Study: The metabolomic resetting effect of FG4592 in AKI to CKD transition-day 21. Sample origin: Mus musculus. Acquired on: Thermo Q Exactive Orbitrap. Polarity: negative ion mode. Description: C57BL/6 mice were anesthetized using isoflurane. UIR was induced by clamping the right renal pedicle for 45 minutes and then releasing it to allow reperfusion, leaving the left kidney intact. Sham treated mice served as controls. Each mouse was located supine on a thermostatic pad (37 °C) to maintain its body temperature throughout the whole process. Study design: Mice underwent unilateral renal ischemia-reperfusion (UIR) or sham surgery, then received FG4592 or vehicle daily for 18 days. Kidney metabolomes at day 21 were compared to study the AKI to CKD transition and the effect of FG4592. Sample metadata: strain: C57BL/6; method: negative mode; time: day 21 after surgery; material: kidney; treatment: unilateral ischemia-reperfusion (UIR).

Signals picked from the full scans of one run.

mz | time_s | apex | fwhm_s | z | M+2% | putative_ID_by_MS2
181.071 | 31 | 6.0e6 | 5 | 1 | - |
101.023 | 34 | 2.9e6 | 12 | - | - |
134.046 | 34 | 1.2e6 | 11 | - | - |
111.019 | 34 | 1.9e6 | 17 | - | - |
149.046 | 34 | 1.2e6 | 24 | 1 | - |
134.893 | 36 | 2.1e6 | 11 | - | - |
116.927 | 37 | 2.4e6 | 36 | - | - |
128.034 | 40 | 2.6e6 | 16 | - | - | C5H6NO3-
89.023 | 40 | 1.4e6 | 8 | - | - |
134.893 | 45 | 1.7e6 | 8 | - | - |
89.023 | 46 | 1.6e6 | 2 | - | - |
101.023 | 48 | 1.3e6 | 2 | - | - |
89.023 | 50 | 1.6e6 | 1 | - | - |
101.023 | 50 | 1.2e6 | 2 | - | - |
103.039 | 51 | 1.6e6 | 22 | - | - | C4H7O3-
101.023 | 51 | 1.3e6 | 11 | - | - |
128.034 | 54 | 2.3e6 | 18 | - | - | C5H6NO3-
165.040 | 54 | 7.7e5 | 36 | 1 | - | C5H9O6-
89.023 | 55 | 1.9e6 | 2 | - | - |
194.905 | 61 | 9.0e6 | 33 | - | - |
272.884 | 61 | 1.7e6 | 33 | - | - |
195.905 | 61 | 1.5e6 | 33 | 1 | 3 |
134.894 | 64 | 1.2e6 | 5 | - | - |
128.034 | 66 | 2.1e6 | 6 | - | - |
175.024 | 69 | 1.2e6 | 5 | 1 | - | Tricarballylic acid, C6H8O6 [M-H]-
294.994 | 69 | 7.4e5 | 4 | - | - |
191.019 | 69 | 4.2e7 | 4 | 1 | 1 | Citric acid, C6H8O7 [M-H]-
111.007 | 69 | 1.1e6 | 6 | 1 | - |
96.958 | 70 | 5.8e6 | 4 | - | - |
89.023 | 70 | 2.1e6 | 10 | - | - |
103.039 | 70 | 1.6e6 | 20 | - | - | C4H7O3-
173.008 | 71 | 1.8e6 | 5 | 1 | - | C6H5O6-
259.840 | 71 | 1.2e6 | 6 | - | - |
98.954 | 72 | 2.5e6 | 5 | - | - |
129.018 | 72 | 1.4e6 | 7 | - | - |
274.026 | 72 | 8.3e5 | 5 | - | - |
96.959 | 74 | 5.2e7 | 6 | - | - |
194.927 | 74 | 3.5e7 | 6 | 1 | 9 |
133.013 | 74 | 2.1e7 | 6 | 1 | 1 |
289.038 | 74 | 2.8e6 | 5 | - | - |
115.002 | 74 | 2.7e6 | 5 | 1 | - |
356.990 | 74 | 1.5e6 | 6 | - | - |
288.042 | 74 | 7.6e5 | 5 | - | - |
259.023 | 75 | 3.6e6 | 6 | 1 | - |
300.049 | 75 | 1.6e6 | 6 | - | - |
115.002 | 75 | 1.4e6 | 12 | 1 | - |
96.968 | 77 | 3.3e7 | 6 | - | - |
194.946 | 77 | 1.8e7 | 4 | - | - |
176.935 | 77 | 9.9e6 | 4 | - | - |
110.984 | 77 | 4.6e6 | 6 | - | - |
194.936 | 77 | 2.7e6 | 6 | - | - |
196.894 | 77 | 2.0e6 | 6 | - | - |
103.039 | 77 | 1.6e6 | 16 | - | - | C4H7O3-
244.023 | 78 | 4.4e6 | 4 | - | - |
241.059 | 78 | 2.9e6 | 6 | - | - | C6H14N2O6P-
146.045 | 80 | 1.8e8 | 6 | 1 | 1 | C5H8NO4-
132.029 | 80 | 5.3e7 | 6 | 1 | 1 | C4H6NO4-
128.034 | 80 | 1.8e7 | 7 | 1 | - | C5H6NO3-
183.007 | 80 | 2.3e6 | 6 | - | - |
300.040 | 80 | 2.3e6 | 6 | - | - |
397.080 | 80 | 2.3e6 | 4 | - | - |
102.055 | 80 | 2.0e6 | 6 | - | - | C4H8NO2-
289.116 | 80 | 1.8e6 | 6 | - | - | C10H18N4O6 [M-H]-
395.064 | 80 | 1.6e6 | 6 | 1 | - |
425.082 | 80 | 1.5e6 | 4 | - | - |
606.076 | 80 | 1.4e6 | 6 | - | - |
228.064 | 80 | 1.3e6 | 4 | - | - |
387.079 | 80 | 9.6e5 | 6 | - | - |
203.067 | 80 | 8.4e5 | 6 | - | - |
250.057 | 80 | 8.0e5 | 6 | - | - |
87.007 | 80 | 7.5e5 | 7 | - | - |
195.050 | 81 | 2.1e8 | 4 | 1 | 1 |
165.039 | 81 | 1.3e8 | 4 | 1 | 1 | C5H9O6-
193.035 | 81 | 9.4e7 | 6 | 1 | - | C6H9O7-
135.029 | 81 | 1.4e7 | 4 | 1 | - |
324.094 | 81 | 1.4e7 | 4 | - | - | N-Glycolylneuraminic acid, C11H19NO10 [M-H]-
147.029 | 81 | 1.3e7 | 4 | 1 | - |
253.057 | 81 | 1.0e7 | 4 | - | - |
168.042 | 81 | 4.9e6 | 6 | - | - | C4H11NO4P-
136.890 | 81 | 4.4e6 | 6 | - | - |
229.012 | 81 | 3.5e6 | 6 | 1 | 32 |
218.035 | 81 | 3.0e6 | 4 | - | - |
105.018 | 81 | 2.7e6 | 4 | - | - |
160.060 | 81 | 2.5e6 | 6 | - | - |
175.024 | 81 | 2.3e6 | 6 | - | - |
132.945 | 81 | 2.3e6 | 4 | - | - |
113.023 | 81 | 2.3e6 | 6 | - | - |
131.034 | 81 | 1.7e6 | 6 | - | - |
158.045 | 81 | 1.6e6 | 6 | - | - |
163.024 | 81 | 1.2e6 | 7 | - | - |
191.056 | 81 | 1.1e6 | 6 | - | - |
159.029 | 81 | 1.1e6 | 7 | - | - |
295.007 | 82 | 2.0e7 | 6 | 1 | 1 |
134.893 | 82 | 1.9e7 | 6 | - | - |
191.019 | 82 | 1.8e7 | 7 | 1 | 2 |
129.018 | 82 | 1.4e7 | 6 | 1 | - |
89.023 | 82 | 8.6e6 | 6 | 1 | 8 |
308.099 | 82 | 5.9e6 | 6 | - | - |
209.030 | 82 | 5.7e6 | 4 | 1 | - |
323.029 | 82 | 3.6e6 | 6 | - | - |
177.040 | 82 | 2.4e6 | 6 | - | - |
221.030 | 82 | 2.2e6 | 6 | - | - | C7H9O8-
135.894 | 82 | 2.2e6 | 6 | - | - |
149.044 | 82 | 2.2e6 | 6 | - | - |
174.946 | 82 | 1.9e6 | 4 | - | - |
111.007 | 82 | 1.4e6 | 4 | - | - |
119.034 | 82 | 1.0e6 | 4 | - | - |
132.899 | 82 | 1.0e6 | 6 | - | - |
117.018 | 82 | 9.7e5 | 8 | - | - |
99.007 | 82 | 7.8e5 | 6 | - | - |
187.041 | 84 | 1.3e7 | 4 | - | - |
186.045 | 84 | 3.0e6 | 4 | - | - |
151.025 | 84 | 7.9e5 | 10 | - | - |
89.023 | 85 | 9.4e7 | 5 | 1 | 1 |
215.032 | 85 | 1.7e7 | 5 | - | - |
267.012 | 85 | 6.9e6 | 4 | - | - | C7H11N2O5S2-
217.030 | 85 | 5.9e6 | 5 | - | - |
124.006 | 87 | 1.1e8 | 5 | - | - |
225.061 | 87 | 2.2e7 | 5 | 1 | 2 |
191.994 | 87 | 1.7e7 | 4 | - | - |
104.034 | 87 | 1.1e7 | 5 | - | - |
157.011 | 87 | 1.0e7 | 5 | - | - |
145.061 | 87 | 1.0e7 | 4 | 1 | - |
269.088 | 87 | 7.2e6 | 5 | - | - |
172.022 | 87 | 5.4e6 | 4 | - | - |
126.002 | 87 | 5.1e6 | 4 | - | - |
288.994 | 87 | 8.6e5 | 5 | - | - | C7H10N2NaO5S2-
243.061 | 87 | 7.5e5 | 5 | - | - |
186.038 | 88 | 8.6e6 | 4 | - | - |
118.050 | 88 | 7.9e6 | 5 | - | - |
213.049 | 88 | 5.8e6 | 5 | - | - |
259.983 | 88 | 2.9e6 | 4 | - | - |
156.027 | 88 | 1.5e6 | 4 | - | - |
102.955 | 88 | 1.3e6 | 7 | - | - |
411.932 | 88 | 1.2e6 | 4 | - | - |
254.026 | 88 | 1.1e6 | 4 | - | - |
239.077 | 88 | 7.6e5 | 5 | - | - |
292.987 | 88 | 7.5e5 | 5 | - | - |
384.936 | 89 | 6.8e6 | 7 | 1 | 2 |
452.924 | 89 | 4.3e6 | 7 | 1 | - |
145.097 | 89 | 2.8e6 | 8 | 1 | - |
520.911 | 89 | 2.2e6 | 7 | - | - |
213.085 | 89 | 1.9e6 | 8 | 1 | - |
588.899 | 89 | 1.2e6 | 4 | - | - |
322.014 | 89 | 1.1e6 | 5 | - | - |
288.954 | 89 | 7.8e5 | 8 | - | - |
157.061 | 89 | 7.4e5 | 5 | - | - |
112.984 | 91 | 7.6e7 | 8 | 1 | 1 |
248.961 | 91 | 2.3e7 | 7 | 1 | 2 |
316.948 | 91 | 1.5e7 | 7 | 1 | 2 |
180.972 | 91 | 1.4e7 | 8 | 1 | 1 |
179.055 | 91 | 1.2e7 | 8 | 1 | - |
332.923 | 91 | 9.8e6 | 7 | 1 | 7 |
264.935 | 91 | 9.5e6 | 7 | 1 | 7 |
400.910 | 91 | 6.9e6 | 6 | 1 | - |
468.898 | 91 | 5.4e6 | 6 | 1 | 8 |
484.872 | 91 | 4.1e6 | 6 | 1 | 17 |
348.896 | 91 | 4.0e6 | 7 | 1 | 11 |
416.884 | 91 | 3.8e6 | 7 | - | - |
536.886 | 91 | 3.7e6 | 6 | - | - |
196.946 | 91 | 3.2e6 | 7 | - | - |
552.860 | 91 | 3.0e6 | 6 | - | - |
188.092 | 91 | 2.3e6 | 4 | - | - |
620.847 | 91 | 2.2e6 | 6 | - | - |
101.023 | 91 | 2.1e6 | 26 | 1 | - |
604.873 | 91 | 2.1e6 | 6 | - | - |
161.044 | 91 | 2.1e6 | 7 | 1 | - |
119.034 | 91 | 1.7e6 | 7 | - | - |
500.846 | 91 | 1.6e6 | 7 | - | - |
568.833 | 91 | 1.5e6 | 6 | - | - |
636.821 | 91 | 1.2e6 | 6 | - | - |
688.835 | 91 | 1.1e6 | 6 | - | - |
704.809 | 91 | 9.7e5 | 6 | - | - |
672.861 | 91 | 9.0e5 | 6 | - | - |
171.077 | 91 | 7.3e5 | 6 | - | - |
128.958 | 92 | 9.0e6 | 8 | 1 | 8 |
162.076 | 92 | 2.7e6 | 4 | - | - | C6H12NO4-
280.909 | 92 | 2.2e6 | 7 | - | - |
307.085 | 92 | 2.0e6 | 4 | - | - |
432.858 | 92 | 1.1e6 | 7 | - | - |
364.870 | 92 | 7.9e5 | 6 | - | - |
139.983 | 93 | 5.4e6 | 4 | - | - |
309.080 | 93 | 7.8e5 | 6 | - | - |
167.020 | 95 | 1.4e7 | 6 | - | - |
198.049 | 95 | 7.8e6 | 4 | - | - |
88.039 | 95 | 2.9e6 | 4 | - | - |
241.092 | 95 | 2.8e6 | 7 | 1 | - |
222.049 | 95 | 2.3e6 | 4 | - | - |
240.055 | 95 | 1.8e6 | 4 | - | - |
214.023 | 95 | 1.3e6 | 4 | - | - |
266.089 | 95 | 1.1e6 | 6 | 1 | - |
180.033 | 95 | 8.6e5 | 4 | - | - |
154.061 | 96 | 2.6e7 | 6 | 1 | 1 |
173.103 | 96 | 1.1e7 | 9 | 1 | - |
130.061 | 96 | 6.3e6 | 4 | - | - | C4H8N3O2-
103.039 | 96 | 2.1e6 | 42 | - | - | C4H7O3-
131.081 | 96 | 2.0e6 | 9 | 1 | - |
157.036 | 96 | 1.4e6 | 6 | - | - | C4H5N4O3-
160.060 | 96 | 1.1e6 | 6 | - | - |
195.050 | 96 | 9.9e5 | 6 | - | - |
